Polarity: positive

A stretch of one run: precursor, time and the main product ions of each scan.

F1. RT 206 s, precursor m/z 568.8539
Dominant, >60%: m/z 184.0726
Minor, 5-25%: m/z 133.0853 567.3018 177.1136 89.0598 221.1378 210.1148 199.1245 166.0898 188.1066
Trace, <5%: m/z 566.2929 254.1398 309.1854 232.1288

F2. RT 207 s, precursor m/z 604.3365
Dominant, >60%: m/z 604.3363
Minor, 5-25%: m/z 601.8544 602.3574 133.0851 89.0585 593.3369 601.3298
Trace, <5%: m/z 177.1118 188.1028 254.1420 210.1180 166.0874 276.1628 184.0727

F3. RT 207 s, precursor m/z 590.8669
Dominant, >60%: m/z 89.0604 177.1110 188.1021 133.0847
Major, 25-60%: m/z 307.1710 254.1420 232.1329 221.1333 144.0793 589.3370 133.0501
Minor, 5-25%: m/z 87.0431 265.1755 309.1905

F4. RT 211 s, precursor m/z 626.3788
Dominant, >60%: m/z 623.0319
Major, 25-60%: m/z 624.0339
Minor, 5-25%: m/z 133.0839 89.0600 177.1112 199.1240 221.1383 155.1005 265.1674 615.3531 541.0083 478.9918 167.0710
Trace, <5%: m/z 623.3199

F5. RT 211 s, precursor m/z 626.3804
Dominant, >60%: m/z 623.0333
Minor, 5-25%: m/z 624.0349 177.1125 89.0596 133.0841 622.0311 221.1397 199.1252
Trace, <5%: m/z 540.9983 155.0983 184.0747

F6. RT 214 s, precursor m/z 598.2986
Dominant, >60%: m/z 184.0730
Major, 25-60%: m/z 598.2988
Minor, 5-25%: m/z 595.3641 596.3190 125.0024
Trace, <5%: m/z 596.3521 185.0745

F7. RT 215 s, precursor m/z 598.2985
Dominant, >60%: m/z 184.0733 598.2974
Minor, 5-25%: m/z 595.3653 596.3579 185.0754 133.0854

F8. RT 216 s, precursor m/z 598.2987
Dominant, >60%: m/z 184.0731
Major, 25-60%: m/z 598.2990
Minor, 5-25%: m/z 595.3652 185.0768 596.3661
Trace, <5%: m/z 124.9994

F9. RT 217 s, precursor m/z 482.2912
Dominant, >60%: m/z 133.0851 89.0606
Major, 25-60%: m/z 144.0770 177.1135 166.0907 188.1052 199.1205 479.2516
Minor, 5-25%: m/z 155.0988 217.1241 482.2845 480.2702 221.1397 151.0830

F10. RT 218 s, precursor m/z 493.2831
Dominant, >60%: m/z 493.2805
Major, 25-60%: m/z 133.0848
Minor, 5-25%: m/z 89.0616 491.2589 490.2644 177.1110 188.1033 144.0797 166.0875 490.7769 254.1434 265.1659 175.0901
Trace, <5%: m/z 491.3036

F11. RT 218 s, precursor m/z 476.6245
Dominant, >60%: m/z 133.0851 89.0602 177.1114
Major, 25-60%: m/z 124.0800 102.0686 80.0545 146.0928 155.0963
Minor, 5-25%: m/z 221.1404 199.1245 87.0452 167.1052 109.0726 265.1553

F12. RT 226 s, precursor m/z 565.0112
Dominant, >60%: m/z 133.0856
Major, 25-60%: m/z 177.1116 155.0990 89.0582 199.1229 221.1374 168.1082 563.3597
Minor, 5-25%: m/z 146.0942 80.0544 87.0456 102.0681 563.2728 563.3291

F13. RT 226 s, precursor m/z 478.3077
Dominant, >60%: m/z 251.1624
Major, 25-60%: m/z 89.0619 133.0840 177.1133
Minor, 5-25%: m/z 252.1666 475.2433 199.1288 191.1277 185.0946 137.0954 121.0626 184.1190 330.1012 402.6815

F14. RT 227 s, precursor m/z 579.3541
Dominant, >60%: m/z 133.0848 221.1391 177.1134
Major, 25-60%: m/z 155.0986 89.0604 199.1231 577.3461 87.0440 184.0739 146.0943
Minor, 5-25%: m/z 80.0523 124.0801 166.0891 577.2897

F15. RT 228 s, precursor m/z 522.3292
Dominant, >60%: m/z 133.0844 519.3203 520.3003 177.1141 519.2868 89.0604
Major, 25-60%: m/z 235.1580 451.1428 423.2385 151.0752 512.1138 191.1293 184.0693 215.1379

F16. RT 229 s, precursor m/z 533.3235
Dominant, >60%: m/z 89.0597
Major, 25-60%: m/z 530.2908 133.0869 531.2815 151.0800 177.1098 173.1014 188.0995 195.1107
Minor, 5-25%: m/z 530.7991 530.2510 479.3361 80.0549 211.0999

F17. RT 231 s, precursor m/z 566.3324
Dominant, >60%: m/z 566.3247
Major, 25-60%: m/z 563.3574 133.0841
Minor, 5-25%: m/z 563.3185 177.1130 184.0722 87.0426 563.8146 89.0624 272.0700 549.3274 564.3112 206.1332 339.1222

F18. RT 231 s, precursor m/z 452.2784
Dominant, >60%: m/z 450.2551 89.0587 335.1803 449.2496
Major, 25-60%: m/z 433.2571 393.2211 165.0953 177.1113 207.1417 133.0858 173.0972 249.1048 207.1015 202.1083

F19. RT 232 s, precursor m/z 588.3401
Dominant, >60%: m/z 588.3425
Minor, 5-25%: m/z 133.0844 585.3306 585.8502 586.3134 585.2638 385.6817 461.3303 217.1217 309.1885 305.1732 109.0668 556.8091 558.0204

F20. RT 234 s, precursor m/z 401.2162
Dominant, >60%: m/z 401.2206
Minor, 5-25%: m/z 227.1292 157.0862 305.1437 365.2339 119.0831 399.3106 363.2613 115.9623 106.0758 293.2120 125.0984 354.1804 382.2139

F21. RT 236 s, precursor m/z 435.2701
Dominant, >60%: m/z 435.2725
Major, 25-60%: m/z 433.2543
Minor, 5-25%: m/z 433.2195 227.1284 377.1914 209.1099 319.1562
Trace, <5%: m/z 213.1111 133.0871 168.0338 401.2122 417.2173 417.2533 419.2459

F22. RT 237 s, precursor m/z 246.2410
Dominant, >60%: m/z 246.2425
Minor, 5-25%: m/z 227.1879 107.0900 185.0876 151.1043 231.0539 226.1000 133.0939 233.0839 180.1807
Trace, <5%: m/z 110.0146 151.0689 187.1116 179.0638

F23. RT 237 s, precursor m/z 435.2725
Dominant, >60%: m/z 435.2692
Minor, 5-25%: m/z 433.2528 433.2162 401.2161 102.0659
Trace, <5%: m/z 319.1488 89.0670 133.0828 239.0892 235.0947 210.0921 145.0807 231.1236 245.1380

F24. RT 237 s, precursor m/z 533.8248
Dominant, >60%: m/z 133.0872 89.0577
Major, 25-60%: m/z 146.0935 155.0989 177.1129 124.0818 531.2987 531.2545 532.2963 530.8031
Minor, 5-25%: m/z 199.1245 243.1520 347.1812 163.1004

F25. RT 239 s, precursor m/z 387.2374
Dominant, >60%: m/z 387.2344
Minor, 5-25%: m/z 107.0846 171.0987 163.0592 165.0851 213.1107 385.1717 329.2523 129.0536 284.0485 351.1214 385.2614 98.1033 155.0771

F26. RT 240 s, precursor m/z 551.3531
Dominant, >60%: m/z 549.3048
Major, 25-60%: m/z 549.2564 133.0844
Minor, 5-25%: m/z 89.0597 117.0895 549.3722 349.1992 232.1297 531.3005 87.0462 177.1128 247.1406 124.0797 293.1746

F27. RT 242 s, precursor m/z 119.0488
Dominant, >60%: m/z 119.0489
Minor, 5-25%: m/z 91.0535

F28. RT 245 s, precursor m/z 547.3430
Dominant, >60%: m/z 545.2506 545.3359 89.0603 491.2932 545.3016
Major, 25-60%: m/z 435.2362 544.2844 413.1866 137.0612 518.2767 440.1581 149.1307 510.3234 529.2772

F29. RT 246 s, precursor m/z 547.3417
Dominant, >60%: m/z 545.2845 177.1124 124.0806
Major, 25-60%: m/z 389.1955 151.0461 545.2443 251.1246 133.0850 177.0832 151.1014 317.1721 152.0767 347.1807 495.2959

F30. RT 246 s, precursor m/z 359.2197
Dominant, >60%: m/z 359.2215
Minor, 5-25%: m/z 357.2198 107.0526 323.1838 109.0993 159.1115 165.0900 199.1416 267.1949 342.1976 79.0612 169.1210 339.1833 339.2344

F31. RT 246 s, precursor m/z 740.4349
Dominant, >60%: m/z 184.0726
Minor, 5-25%: m/z 740.4391 737.3995 381.1853 722.4175 191.1008 738.4424 185.0770
Trace, <5%: m/z 369.1266 389.1833 679.6286

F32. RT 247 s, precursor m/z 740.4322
Dominant, >60%: m/z 184.0729
Major, 25-60%: m/z 740.4302
Minor, 5-25%: m/z 471.1852 737.3951 455.2209 185.0762 399.6686 645.7776 720.3262 704.4007 737.3127 738.4111 356.2067
Trace, <5%: m/z 582.2974

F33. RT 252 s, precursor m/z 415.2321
Dominant, >60%: m/z 415.2363
Minor, 5-25%: m/z 125.0949 397.2144 227.1310 219.0697 189.1095 227.1124 315.1638 81.0711 97.1003 83.0854 205.1239 363.2600 133.1082

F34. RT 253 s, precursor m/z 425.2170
Dominant, >60%: m/z 425.2172
Minor, 5-25%: m/z 423.2432 163.1111 285.0224 153.0921 403.2434 423.3082 367.1384 374.6864
Trace, <5%: m/z 167.1065 316.1492 373.2422 89.0584 109.0973

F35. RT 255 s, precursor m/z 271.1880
Dominant, >60%: m/z 271.1853
Minor, 5-25%: m/z 153.1300 231.0194 81.0706 237.1917 269.1163 208.1218 225.1011 135.1172 97.0633 161.1321 183.1073 86.0969 154.9437

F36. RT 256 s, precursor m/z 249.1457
Dominant, >60%: m/z 249.1449
Minor, 5-25%: m/z 115.1105 121.0668 196.0996 239.1033 204.0298 109.1016 214.0380 230.1530 205.1602 111.0877 145.1026 228.1042 123.1138

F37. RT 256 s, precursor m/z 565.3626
Dominant, >60%: m/z 563.3574
Major, 25-60%: m/z 563.3144 133.0852
Minor, 5-25%: m/z 562.3263 387.2374 173.1190 177.1151 89.0610 365.1440 293.1672 351.1756 379.2005 447.3059 545.3470

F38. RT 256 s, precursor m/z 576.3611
Dominant, >60%: m/z 573.2952 177.1102 133.0856 573.3635 574.3591
Major, 25-60%: m/z 227.1234 307.1526 561.3317 188.1023 117.0902 559.3262 235.1323 367.2290 493.2996

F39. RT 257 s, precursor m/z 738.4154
Dominant, >60%: m/z 184.0726
Major, 25-60%: m/z 738.4114
Minor, 5-25%: m/z 735.4310 734.9427 407.2223 736.4390 736.3225 333.1928 567.2861 351.2096 285.1017 351.1380 451.2646 718.4437

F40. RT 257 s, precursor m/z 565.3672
Dominant, >60%: m/z 563.3544 565.3641
Major, 25-60%: m/z 563.3004
Minor, 5-25%: m/z 562.3351 133.0847 351.2147 177.1096 267.1576 199.1284 554.3473 131.0863 363.2176 223.1296 251.1244

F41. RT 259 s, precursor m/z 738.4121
Dominant, >60%: m/z 184.0724
Major, 25-60%: m/z 738.4185
Minor, 5-25%: m/z 735.4319 452.2784 681.4408 141.0895 351.2281 169.1290 295.0944 407.2094 431.7421 125.0025 256.0775 683.3846

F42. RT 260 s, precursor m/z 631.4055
Dominant, >60%: m/z 133.0847 89.0600 221.1373 629.3456
Major, 25-60%: m/z 285.6850 351.2182 628.3607 177.1143 278.1357 349.2131 232.1448 144.0778 136.0855 169.0791

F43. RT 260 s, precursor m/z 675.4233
Dominant, >60%: m/z 673.4259 673.3308 191.1259 672.9039 177.1140 184.0733 672.3373 101.0630
Major, 25-60%: m/z 428.2338 349.1988 191.1455 672.3857 211.0840 351.2128

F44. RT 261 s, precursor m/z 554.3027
Dominant, >60%: m/z 184.0720 551.3118 554.3039
Major, 25-60%: m/z 133.0838 177.1131 552.3167
Minor, 5-25%: m/z 124.0810 261.1453 185.0767 225.1381 99.0799 109.0990 221.1352 235.1345

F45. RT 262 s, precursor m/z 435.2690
Dominant, >60%: m/z 435.2708
Major, 25-60%: m/z 433.2530
Trace, <5%: m/z 177.1107 417.2679 133.0849 195.1148 374.1289 211.1176 418.2735 225.1104 212.0651 229.1459 193.1210 233.0848

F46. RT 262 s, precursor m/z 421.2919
Dominant, >60%: m/z 421.2935
Major, 25-60%: m/z 419.2442
Minor, 5-25%: m/z 237.1096 123.0857 183.1026 149.0636 179.0208 193.0837 217.1394 224.7504 401.2282 99.0405 361.2294 405.2283

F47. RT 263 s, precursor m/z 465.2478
Dominant, >60%: m/z 465.2464
Minor, 5-25%: m/z 463.2305 463.2867 249.1098 462.2908 196.0871 251.1331 248.1378 232.0846 145.0975 175.1123 326.1836 428.3300 407.2423

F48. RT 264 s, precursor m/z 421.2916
Dominant, >60%: m/z 421.2918
Major, 25-60%: m/z 419.2389 419.2721
Minor, 5-25%: m/z 419.1820 178.9967 401.2308 403.2867 209.1182 401.2617 212.9848
Trace, <5%: m/z 192.0648 281.1475 234.1068 207.1275

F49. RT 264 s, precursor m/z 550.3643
Dominant, >60%: m/z 184.0737
Major, 25-60%: m/z 89.0583 548.3666 547.3225 547.2904 335.1856 548.2941 133.0831 271.1606 413.2639 223.0829 377.2102
Minor, 5-25%: m/z 265.1408 533.2762

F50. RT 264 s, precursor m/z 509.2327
Dominant, >60%: m/z 509.2383 507.2935 507.2535
Major, 25-60%: m/z 133.0835 506.3137 177.1140 506.8021
Minor, 5-25%: m/z 89.0570 155.1011 125.0970 199.1272 491.3143 202.1194 457.2917

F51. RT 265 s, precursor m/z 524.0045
Dominant, >60%: m/z 521.3461
Major, 25-60%: m/z 521.2865 522.3341
Minor, 5-25%: m/z 133.0876 308.1191 149.1033 127.1103 389.7104 301.1621 521.2348 139.1104 305.1337 235.1331 522.2286

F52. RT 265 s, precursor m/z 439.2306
Dominant, >60%: m/z 439.2298
Major, 25-60%: m/z 437.2518
Minor, 5-25%: m/z 436.2787 437.2895 229.1382 419.2361 268.1210 267.1191 173.1205 233.1446 242.1629 345.2253 421.2129 421.2613

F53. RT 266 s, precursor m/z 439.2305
Dominant, >60%: m/z 439.2308
Minor, 5-25%: m/z 437.2604 436.2740 267.1188 436.2432 211.1011
Trace, <5%: m/z 89.0605 249.1376 407.1685 143.1051 421.2485 195.1319 418.2488 99.0457

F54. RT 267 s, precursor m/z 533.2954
Dominant, >60%: m/z 531.2964
Major, 25-60%: m/z 531.2473 531.3383 355.2144 515.2898 359.2018 227.1272 517.3113 530.2889
Minor, 5-25%: m/z 531.6451 215.1230 393.2227 235.1607 275.1258

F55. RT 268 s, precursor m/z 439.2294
Dominant, >60%: m/z 439.2329
Minor, 5-25%: m/z 437.2774 436.2873 437.2319 133.0842 181.1195 195.1003 436.2439
Trace, <5%: m/z 241.1201 125.0918 234.1361 136.0359 325.1274 119.0864

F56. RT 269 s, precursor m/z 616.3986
Dominant, >60%: m/z 540.0074 393.9683 613.3221
Major, 25-60%: m/z 558.0198 245.9388 267.9394 248.9138 227.9285 285.9504 287.9493 331.9528 270.9199 246.9231 333.9454

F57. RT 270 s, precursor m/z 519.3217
Dominant, >60%: m/z 519.3287 517.3076
Major, 25-60%: m/z 231.1242 517.2404 501.3031
Minor, 5-25%: m/z 483.2909 245.1411 355.2013 516.2936 323.2180 265.1197 139.0731 359.2068 247.1014

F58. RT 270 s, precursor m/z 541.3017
Dominant, >60%: m/z 541.2979
Major, 25-60%: m/z 539.3165 539.2771
Minor, 5-25%: m/z 538.3337 89.0587 382.1920 527.3075 153.0909 165.0991 409.2146 143.1081 323.1775 203.0670 221.1213

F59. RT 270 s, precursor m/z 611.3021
Dominant, >60%: m/z 611.3049
Major, 25-60%: m/z 133.0853 609.3252
Minor, 5-25%: m/z 608.3328 89.0586 609.2922 177.1109 124.0800 303.1644 115.0780 455.1920 469.9417 249.1478 290.1663

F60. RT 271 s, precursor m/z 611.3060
Dominant, >60%: m/z 611.3034
Minor, 5-25%: m/z 608.3691 609.3338 89.0588 609.2886 403.2312 268.1471 97.0689 309.1284 155.0947 149.0532 195.0632 365.1157 449.2391

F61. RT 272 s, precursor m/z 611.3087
Dominant, >60%: m/z 611.3058
Major, 25-60%: m/z 609.3306
Minor, 5-25%: m/z 89.0597 608.3474 235.1742 133.0896 283.1627 156.0139 253.2015 125.0994 167.1044 177.1072 401.2434 193.1161

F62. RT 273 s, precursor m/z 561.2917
Dominant, >60%: m/z 133.0865 559.2773 213.1134 401.2120 559.3215 369.1862
Major, 25-60%: m/z 525.2662 227.1271 153.0980 373.1858 543.2761 387.2006 124.0814 523.2092

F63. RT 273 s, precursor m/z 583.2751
Dominant, >60%: m/z 583.2714
Minor, 5-25%: m/z 581.2994 581.3565 580.3405 89.0600 563.3152 569.3358 423.2011 169.1295 580.6686 203.1391 125.0968 205.1243 133.0850

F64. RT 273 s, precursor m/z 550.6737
Dominant, >60%: m/z 547.3619
Major, 25-60%: m/z 89.0567 251.1282 548.2849 548.3326 291.1598 534.2906 407.1968 548.3681 119.0800 133.0847 378.1902 548.9922 349.2062

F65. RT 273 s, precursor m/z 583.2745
Dominant, >60%: m/z 583.2730
Minor, 5-25%: m/z 581.3577 558.0225 89.0608 117.0922 581.2886 579.8543 580.3350 580.3762 580.0087 289.1071 227.1301 415.6921 155.1027

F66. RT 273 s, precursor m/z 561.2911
Dominant, >60%: m/z 559.3140 213.1133 147.0994 525.2779
Major, 25-60%: m/z 543.2896 387.1993 401.2205 125.0971 373.1833 238.1263 377.2231 89.0631 272.1394 375.1894

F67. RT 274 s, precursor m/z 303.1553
Dominant, >60%: m/z 303.1594
Minor, 5-25%: m/z 266.2478 284.2607 272.1136 75.0427 137.0542 165.0232 236.0959 247.0809 282.1292 127.1104 246.0947 175.1485 209.0440

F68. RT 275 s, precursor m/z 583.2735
Dominant, >60%: m/z 583.2740
Major, 25-60%: m/z 581.2981 580.3547
Minor, 5-25%: m/z 173.1288 213.1167 87.0414 125.0534 149.0945 437.2389 395.1705 133.0867 147.1052 227.0590 263.1181

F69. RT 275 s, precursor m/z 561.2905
Dominant, >60%: m/z 559.3219 227.1258 89.0603 558.3079
Major, 25-60%: m/z 373.1813 133.0867 397.2105 177.1133 561.2979 544.2804 373.2075 333.1646 101.0608 265.1010

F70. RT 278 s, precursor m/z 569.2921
Dominant, >60%: m/z 569.2936
Minor, 5-25%: m/z 567.3129 133.0852 89.0603
Trace, <5%: m/z 409.2179 566.3799 124.0854 177.1106 409.1841 268.1555 311.1439 99.0819 227.1319 219.1443

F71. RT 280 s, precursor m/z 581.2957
Dominant, >60%: m/z 581.2961 579.3487
Major, 25-60%: m/z 578.3281 177.1102 89.0586 175.0891 335.2189
Minor, 5-25%: m/z 208.0744 101.0598 99.0767 264.1919 307.2235 291.1501 431.2412

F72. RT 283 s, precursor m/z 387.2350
Dominant, >60%: m/z 387.2336
Minor, 5-25%: m/z 385.2616 385.3244
Trace, <5%: m/z 385.2151 327.2311 207.0618 378.1760 124.0433 173.1057 205.1037 233.1514 301.0962 254.1326 159.0770

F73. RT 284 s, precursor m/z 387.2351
Dominant, >60%: m/z 387.2331
Minor, 5-25%: m/z 175.1495 288.1421 305.2278 366.7007 216.1454 385.2369 105.0646 116.0683 211.0862 281.2495 315.0280 125.0271 283.1896

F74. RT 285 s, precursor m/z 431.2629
Dominant, >60%: m/z 431.2598
Minor, 5-25%: m/z 133.0982 175.1347
Trace, <5%: m/z 371.1129 189.1021 287.1226 335.1934 181.0447 231.0798 354.1905 190.0801 249.1082 411.7032 223.0650

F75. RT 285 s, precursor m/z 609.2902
Dominant, >60%: m/z 609.2870
Minor, 5-25%: m/z 89.0579 133.0853 177.1125 607.3453 607.3236 606.3312 423.2051 435.1951 101.0592 124.0815 184.0738 173.1180 606.3962

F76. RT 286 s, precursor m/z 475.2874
Dominant, >60%: m/z 475.2864
Minor, 5-25%: m/z 473.2632 131.0884 249.1059 127.1112 183.1234 251.1538 473.2195 255.1193 177.1124 267.1226 301.1353 309.1339 363.0522

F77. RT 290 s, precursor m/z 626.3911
Dominant, >60%: m/z 623.0308
Minor, 5-25%: m/z 624.0322 622.0239 559.0270 541.0126 623.3129 394.9725
Trace, <5%: m/z 287.9430 133.0840 290.9271

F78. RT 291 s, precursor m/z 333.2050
Dominant, >60%: m/z 333.2013
Minor, 5-25%: m/z 271.2081 119.0851 331.2111 89.0592 201.1656 142.0536 261.1497 315.2012 93.0673 133.1038 199.1563 93.0817 109.0989

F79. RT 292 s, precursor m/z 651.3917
Dominant, >60%: m/z 651.3906
Major, 25-60%: m/z 648.3856 89.0599 649.3480
Minor, 5-25%: m/z 649.3971 649.4360 199.1237 648.0490 133.0826 206.1255 147.0997 227.1355 173.1137 335.2125

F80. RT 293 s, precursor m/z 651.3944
Dominant, >60%: m/z 651.3870
Major, 25-60%: m/z 648.3777
Minor, 5-25%: m/z 649.3176 177.1102 649.3705 133.0837 173.0944 633.3416 648.0470 117.0857 385.2329 311.1720 213.1324 149.0957

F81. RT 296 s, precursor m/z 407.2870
Dominant, >60%: m/z 407.2902
Minor, 5-25%: m/z 405.2670 389.2402 405.2355 405.7277 318.1819 371.2570 195.0914 328.2104 102.0665 210.1220 163.0699 212.1140 247.0877

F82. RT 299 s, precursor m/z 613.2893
Dominant, >60%: m/z 613.2900
Major, 25-60%: m/z 611.3135 425.1842 133.0847
Minor, 5-25%: m/z 89.0587 227.1257 209.0534 426.1915 584.8491 177.1094 597.3292 87.0424 221.1345 610.3234

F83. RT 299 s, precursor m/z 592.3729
Dominant, >60%: m/z 387.2365 227.1266 557.3336 171.0998 415.2345 409.2161
Major, 25-60%: m/z 125.0973 369.2276 89.0617 589.3228 177.1141 245.1332 133.0825 539.3141

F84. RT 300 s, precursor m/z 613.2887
Dominant, >60%: m/z 613.2886
Major, 25-60%: m/z 425.1870 611.3442 611.3107 227.0574
Minor, 5-25%: m/z 133.0848 177.1137 89.0590 209.0478 443.1972 171.1003 331.1734 263.0827 239.1313

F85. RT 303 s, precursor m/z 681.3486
Dominant, >60%: m/z 681.3476
Major, 25-60%: m/z 679.4581 133.0845
Minor, 5-25%: m/z 679.3411 89.0593 493.2346 221.1393 677.4258 341.2077 671.8643 437.2154 206.1299 419.2384 171.0998

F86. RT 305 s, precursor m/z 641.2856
Dominant, >60%: m/z 641.2838 453.1789
Major, 25-60%: m/z 227.1281 177.1118 133.0867
Minor, 5-25%: m/z 263.0829 245.0697 227.0573 638.3652 639.3506 639.3141 301.0919 471.1891 638.3137

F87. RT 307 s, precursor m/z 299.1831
Dominant, >60%: m/z 299.1819
Minor, 5-25%: m/z 297.2872 281.2086 279.2341 109.0996 264.2013 123.0793 151.1141
Trace, <5%: m/z 249.1372 278.1096 267.1594 280.2668 291.1709 255.1415

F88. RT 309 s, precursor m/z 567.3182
Dominant, >60%: m/z 567.3107
Minor, 5-25%: m/z 565.3297 565.3774 564.3588 89.0591 409.2171 173.1184 133.0873 87.0453 101.0613 177.1132 124.0822 113.0583 145.0172

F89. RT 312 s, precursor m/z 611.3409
Dominant, >60%: m/z 611.3368
Major, 25-60%: m/z 133.0842 609.3245 89.0614
Minor, 5-25%: m/z 609.3709 451.2264 177.1106 331.1909 227.1178 428.3657 253.1434 594.3414 221.1488 427.2236

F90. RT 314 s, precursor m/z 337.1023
Dominant, >60%: m/z 335.2186 337.1036
Minor, 5-25%: m/z 143.0879 219.1356 225.1238 263.1808 147.1183 305.1844 131.0034 181.0687 195.0389 223.1561 79.0519 139.0066

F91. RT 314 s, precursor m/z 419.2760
Dominant, >60%: m/z 419.2809
Minor, 5-25%: m/z 417.2572 277.0973 81.0679 401.2390 111.0845 159.0826 127.1154 383.2351 215.0529 238.7725 217.1932
Trace, <5%: m/z 85.0667 97.0962
